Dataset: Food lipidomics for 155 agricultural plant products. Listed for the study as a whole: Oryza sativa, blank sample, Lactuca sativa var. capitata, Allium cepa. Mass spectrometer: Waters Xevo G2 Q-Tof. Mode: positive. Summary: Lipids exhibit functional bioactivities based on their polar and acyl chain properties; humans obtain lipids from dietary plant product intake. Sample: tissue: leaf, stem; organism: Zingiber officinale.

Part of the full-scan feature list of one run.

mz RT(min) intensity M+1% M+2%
171.151 11.55 3.4e2 - -
893.524 11.55 3.1e2 - -
829.708 11.56 4.6e2 - -
114.089 11.57 3.9e2 - -
183.149 11.57 5.0e2 - -
142.124 11.57 3.8e2 - -
260.204 11.58 3.6e2 - -
427.380 11.58 3.3e2 - -
139.043 11.58 3.2e2 - -
829.682 11.59 5.1e2 - -
199.171 11.59 3.2e2 - -
209.084 11.59 4.4e2 - -
151.125 11.60 4.6e2 - -
1263.045 11.60 3.4e2 - -
190.959 11.60 7.9e2 - -
392.284 11.60 6.6e2 - -
155.120 11.60 3.8e2 - -
301.215 11.60 3.6e2 - -
171.148 11.60 3.4e2 - -
1112.951 11.60 3.3e2 - -
1113.981 11.61 4.0e2 - -
427.376 11.61 3.8e2 - -
188.960 11.62 6.6e2 - -
279.153 11.62 4.2e2 - -
1114.988 11.63 4.2e2 - -
171.144 11.63 3.9e2 - -
1113.007 11.63 4.7e2 - -
167.034 11.63 3.6e2 - -
139.124 11.64 5.3e2 - -
114.094 11.64 4.0e2 - -
391.281 11.65 1.3e3 - -
427.373 11.65 5.7e2 - -
167.038 11.65 4.6e2 - -
714.514 11.66 6.1e2 - -
111.094 11.66 5.6e2 - -
1022.953 11.67 9.0e2 - -
129.104 11.67 4.0e2 - -
149.933 11.68 9.4e2 - -
188.958 11.68 7.3e2 - -
391.285 11.68 1.1e3 - -
183.151 11.68 5.1e2 - -
759.567 11.68 3.2e2 - -
170.130 11.69 1.1e3 - -
137.108 11.70 3.1e2 - -
1114.008 11.70 7.3e2 - -
1154.026 11.70 3.2e2 - -
125.110 11.71 5.2e2 - -
690.516 11.71 4.0e2 - -
1114.995 11.71 3.6e2 - -
207.167 11.72 4.2e2 - -
165.135 11.72 3.2e2 - -
871.567 11.73 5.9e2 - -
1113.994 11.73 5.2e2 - -
1113.006 11.73 1.1e3 - -
1114.034 11.73 3.7e2 - -
893.537 11.73 3.7e2 - -
149.927 11.73 1.3e3 - -
137.105 11.73 4.5e2 - -
171.152 11.74 5.7e2 - -
338.332 11.75 4.2e2 - -
1024.974 11.75 4.6e2 - -
301.218 11.76 3.4e2 - -
872.585 11.76 3.2e2 - -
128.109 11.77 6.9e2 - -
1023.962 11.78 9.4e2 - -
392.298 11.78 3.2e2 - -
125.112 11.78 5.0e2 - -
392.287 11.78 4.4e2 - -
151.123 11.79 6.3e2 - -
690.513 11.79 4.6e2 - -
1022.953 11.80 1.0e3 - -
188.959 11.80 6.6e2 - -
169.139 11.80 5.9e2 - -
169.134 11.80 9.0e2 - -
155.118 11.80 4.2e2 - -
1113.820 11.80 3.5e2 - -
183.156 11.81 3.1e2 - -
156.138 11.82 5.9e2 - -
111.093 11.83 6.4e2 - -
279.157 11.83 4.6e2 - -
199.173 11.83 6.9e2 - -
427.380 11.83 4.8e2 - -
170.126 11.83 1.4e3 - -
156.118 11.84 4.2e2 - -
758.573 11.84 3.5e2 - -
1065.991 11.84 3.4e2 - -
129.102 11.84 4.4e2 - -
167.037 11.84 3.7e2 - -
125.108 11.85 4.8e2 - -
147.935 11.85 7.5e2 - -
149.028 11.86 7.3e2 - -
1063.987 11.86 5.0e2 - -
871.592 11.86 3.2e2 - -
139.125 11.86 4.2e2 - -
782.574 11.86 3.3e2 - -
155.119 11.87 4.2e2 - -
114.092 11.88 4.3e2 - -
151.115 11.89 5.2e2 - -
301.219 11.89 5.0e2 - -
111.093 11.89 7.8e2 - -
871.573 11.89 3.4e2 - -
199.172 11.90 3.3e2 - -
147.933 11.90 1.1e3 - -
169.139 11.91 7.4e2 - -
715.499 11.91 3.2e2 - -
149.929 11.92 7.1e2 - -
301.214 11.93 4.1e2 - -
279.160 11.93 3.4e2 - -
872.570 11.93 3.3e2 - -
183.153 11.94 3.7e2 - -
151.123 11.94 4.3e2 - -
125.107 11.94 3.8e2 - -
427.368 11.95 3.5e2 - -
149.024 11.95 1.1e3 - -
871.554 11.95 3.8e2 - -
125.111 11.95 3.7e2 - -
114.094 11.95 3.6e2 - -
714.502 11.95 3.1e2 - -
188.960 11.95 8.6e2 - -
128.109 11.95 4.8e2 - -
207.159 11.95 4.3e2 - -
690.502 11.96 7.1e2 - -
183.145 11.96 4.6e2 - -
142.122 11.96 3.5e2 - -
695.452 11.96 3.4e2 - -
392.282 11.97 5.4e2 - -
171.152 11.98 4.3e2 - -
1062.979 11.99 5.8e2 - -
715.496 11.99 4.2e2 - -
170.128 12.00 9.7e2 - -
171.150 12.00 4.7e2 - -
155.118 12.00 3.6e2 - -
167.038 12.01 4.1e2 - -
695.462 12.01 4.1e2 - -
169.135 12.01 9.3e2 - -
1062.995 12.01 7.8e2 - -
183.150 12.01 5.2e2 - -
152.127 12.02 6.3e2 - -
128.108 12.02 5.7e2 - -
114.091 12.02 7.7e2 - -
714.503 12.02 4.5e2 - -
1116.038 12.02 3.6e2 - -
151.123 12.03 4.7e2 - -
872.573 12.03 3.7e2 - -
690.508 12.04 4.6e2 - -
129.103 12.04 4.3e2 - -
139.124 12.04 3.6e2 - -
279.158 12.05 6.3e2 - -
1063.998 12.05 4.6e2 - -
118.087 12.05 4.2e2 - -
183.149 12.06 5.7e2 - -
1062.984 12.07 6.3e2 - -
199.175 12.07 4.3e2 - -
183.154 12.07 4.0e2 - -
871.573 12.08 4.1e2 - -
1063.981 12.08 6.1e2 - -
171.151 12.08 4.0e2 - -
147.937 12.08 4.2e2 - -
169.133 12.10 1.2e3 - -
207.161 12.10 3.7e2 - -
1157.065 12.10 3.1e2 - -
1063.000 12.10 4.3e2 - -
758.573 12.11 4.2e2 - -
714.492 12.11 3.2e2 - -
149.932 12.11 9.7e2 - -
125.109 12.11 4.1e2 - -
129.105 12.13 4.9e2 - -
139.119 12.13 3.9e2 - -
1115.012 12.13 5.6e2 - -
183.152 12.14 4.3e2 - -
427.371 12.14 4.1e2 - -
190.958 12.14 9.0e2 - -
392.292 12.15 3.7e2 - -
171.148 12.15 4.3e2 - -
1116.046 12.16 3.1e2 - -
206.153 12.16 4.5e2 - -
1117.016 12.17 3.2e2 - -
151.126 12.17 3.8e2 - -
139.125 12.17 7.2e2 - -
758.562 12.17 5.4e2 - -
714.482 12.17 4.3e2 - -
690.496 12.17 3.2e2 - -
169.135 12.19 8.6e2 - -
111.094 12.19 4.4e2 - -
279.164 12.19 4.2e2 - -
1116.024 12.21 1.0e3 - -
170.130 12.21 1.0e3 - -
125.106 12.21 4.4e2 - -
188.958 12.22 9.4e2 - -
690.488 12.23 5.3e2 - -
129.105 12.23 4.7e2 - -
871.578 12.23 4.1e2 - -
169.133 12.24 9.9e2 - -
111.092 12.24 7.1e2 - -
1157.063 12.24 4.3e2 - -
871.555 12.24 3.4e2 - -
151.122 12.24 3.3e2 - -
171.152 12.24 3.9e2 - -
114.092 12.26 5.1e2 - -
714.512 12.26 4.2e2 - -
156.137 12.26 3.5e2 - -
427.383 12.26 3.2e2 - -
1117.016 12.27 3.1e2 - -
170.132 12.27 7.5e2 - -
139.124 12.27 4.2e2 - -
719.461 12.27 4.1e2 - -
155.121 12.27 3.4e2 - -
142.121 12.27 3.3e2 - -
1115.018 12.29 7.0e2 - -
279.163 12.29 4.2e2 - -
758.562 12.29 3.2e2 - -
129.107 12.29 4.7e2 - -
149.025 12.30 8.2e2 - -
970.918 12.30 5.2e2 - -
147.930 12.30 8.5e2 - -
125.108 12.30 5.0e2 - -
114.092 12.30 3.7e2 - -
871.569 12.30 3.7e2 55 -
392.290 12.31 5.6e2 - -
128.111 12.32 6.1e2 - -
151.123 12.32 5.8e2 - -
1264.185 12.32 4.4e2 - -
190.957 12.32 8.7e2 - -
128.106 12.33 5.4e2 - -
170.130 12.33 1.0e3 - -
155.119 12.34 3.5e2 - -
1263.151 12.34 4.3e2 - -
139.122 12.34 4.1e2 - -
125.106 12.35 3.5e2 - -
301.218 12.35 3.7e2 - -
1115.001 12.35 4.1e2 - -
125.111 12.36 3.7e2 - -
1264.181 12.36 3.9e2 - -
183.149 12.38 6.0e2 - -
156.138 12.38 3.7e2 - -
171.154 12.38 3.8e2 - -
392.287 12.39 3.7e2 - -
139.125 12.39 7.0e2 - -
575.497 12.39 4.2e2 - -
1263.171 12.40 5.5e2 - -
147.934 12.40 7.0e2 - -
170.134 12.40 6.6e2 - -
427.382 12.40 5.0e2 - -
714.502 12.41 5.4e2 - -
1258.043 12.42 3.8e2 - -
139.120 12.42 3.5e2 - -
871.560 12.42 3.2e2 - -
716.510 12.42 3.2e2 - -
155.122 12.43 3.1e2 - -
427.377 12.44 4.2e2 - -
129.105 12.44 4.9e2 - -
128.108 12.44 4.6e2 - -
142.125 12.45 4.0e2 - -
125.108 12.45 3.9e2 - -
338.340 12.46 4.5e2 - -
167.033 12.47 3.3e2 - -
301.211 12.48 6.4e2 - -
251.179 12.48 3.9e2 - -
871.568 12.49 3.2e2 - -
153.128 12.49 5.4e2 - -
156.143 12.49 3.9e2 - -
114.094 12.50 6.2e2 - -
241.702 12.50 3.7e2 - -
427.385 12.50 3.2e2 - -
391.283 12.51 1.3e3 - -
413.263 12.51 3.9e2 - -
147.933 12.51 9.9e2 - -
391.293 12.51 6.3e2 - -
427.371 12.52 6.0e2 22 -
697.482 12.52 4.1e2 - -
156.139 12.52 3.2e2 - -
111.093 12.53 8.5e2 - -
125.108 12.53 6.3e2 - -
714.497 12.53 3.5e2 - -
183.097 12.53 3.1e2 - -
114.088 12.54 3.2e2 - -
169.134 12.54 9.8e2 - -
690.500 12.54 5.5e2 - -
149.024 12.55 9.3e2 - -
392.274 12.55 3.8e2 - -
167.028 12.55 3.3e2 - -
151.123 12.56 7.1e2 - -
129.108 12.57 3.8e2 - -
183.145 12.58 4.5e2 - -
301.215 12.58 3.4e2 - -
427.378 12.58 3.3e2 - -
139.128 12.58 3.1e2 - -
155.118 12.59 4.0e2 - -
697.472 12.60 4.0e2 - -
391.285 12.60 1.3e3 - -
183.150 12.60 7.3e2 - -
128.108 12.61 6.1e2 - -
301.221 12.61 3.9e2 - -
128.111 12.61 4.5e2 - -
118.088 12.61 3.8e2 - -
207.163 12.61 3.5e2 - -
139.123 12.61 6.3e2 - -
714.506 12.61 5.8e2 - -
149.025 12.62 6.8e2 - -
695.455 12.63 3.5e2 - -
758.568 12.63 4.0e2 - -
419.319 12.63 3.3e2 - -
188.960 12.64 7.8e2 - -
142.123 12.64 6.6e2 - -
151.117 12.64 5.5e2 - -
125.110 12.64 4.1e2 - -
111.091 12.66 7.5e2 - -
301.216 12.66 4.1e2 - -
183.146 12.66 5.1e2 - -
170.130 12.67 1.3e3 - -
697.475 12.67 4.2e2 - -
715.488 12.67 3.8e2 - -
129.110 12.68 4.6e2 - -
128.105 12.68 3.9e2 - -
391.281 12.69 9.3e2 22 -
149.931 12.69 1.0e3 - -
170.125 12.69 7.1e2 - -
714.510 12.69 6.6e2 - -
129.103 12.70 3.9e2 - -
149.023 12.70 8.6e2 - -
114.093 12.71 3.3e2 - -
190.958 12.72 8.7e2 - -
170.139 12.73 3.8e2 - -
690.507 12.74 7.7e2 - -
170.131 12.75 8.3e2 - -
391.282 12.75 7.5e2 - -
149.926 12.75 6.3e2 - -
139.120 12.76 4.3e2 - -
170.128 12.77 7.4e2 - -
169.131 12.77 4.5e2 - -
125.107 12.78 3.3e2 - -
188.956 12.78 8.1e2 - -
712.481 12.78 3.7e2 - -
171.134 12.78 3.2e2 - -
690.495 12.79 9.1e2 - -
695.454 12.80 4.8e2 - -
719.467 12.80 3.5e2 38 -
139.123 12.80 3.4e2 - -
714.488 12.81 9.1e2 - -
758.547 12.81 3.8e2 - -
716.510 12.83 3.9e2 - -
169.130 12.84 5.4e2 - -
688.491 12.84 3.4e2 - -
149.023 12.84 4.4e2 - -
171.146 12.85 6.0e2 - -
691.513 12.85 4.0e2 - -
758.564 12.85 3.5e2 - -
118.090 12.85 4.1e2 - -
169.134 12.86 4.5e2 - -
690.504 12.87 7.8e2 - -
712.482 12.87 3.6e2 - -
716.521 12.88 4.6e2 - -
129.102 12.89 3.1e2 - -
714.503 12.89 1.2e3 19 -
147.934 12.90 9.0e2 - -
125.107 12.90 3.2e2 - -
111.094 12.91 3.5e2 - -
149.932 12.91 7.9e2 - -
690.498 12.91 5.4e2 - -
690.525 12.92 6.6e2 - -
111.091 12.94 3.7e2 - -
125.105 12.94 3.2e2 - -
149.021 12.94 3.5e2 - -
188.959 12.95 8.0e2 - -
171.153 12.95 3.7e2 - -
114.090 12.95 3.8e2 - -
199.171 12.95 3.3e2 - -
714.487 12.96 3.1e2 - -
139.120 12.98 3.6e2 - -
169.137 12.98 3.3e2 - -
714.500 13.00 4.3e2 - -
129.101 13.01 5.8e2 - -
171.152 13.04 5.0e2 - -
251.183 13.04 4.6e2 - -
188.956 13.05 7.7e2 - -
690.499 13.05 4.5e2 - -
170.130 13.06 3.5e2 - -
186.044 13.08 3.4e2 - -
181.029 13.09 3.2e2 - -
190.954 13.10 4.8e2 - -
149.926 13.11 6.9e2 - -
146.979 13.13 5.4e2 - -
188.959 13.14 4.6e2 - -
170.130 13.14 3.3e2 - -
190.956 13.18 6.0e2 - -
171.143 13.18 5.4e2 - -
279.088 13.18 3.6e2 - -
128.106 13.20 4.1e2 - -
125.987 13.22 4.0e2 - -
170.131 13.23 4.3e2 - -
129.104 13.24 4.0e2 - -
153.130 13.24 3.2e2 - -
147.931 13.26 9.4e2 - -
190.956 13.26 4.8e2 - -
188.960 13.26 4.4e2 - -
171.150 13.27 5.8e2 - -
169.136 13.27 3.5e2 - -
171.147 13.31 5.6e2 - -
169.136 13.31 4.3e2 - -
188.957 13.32 6.8e2 - -
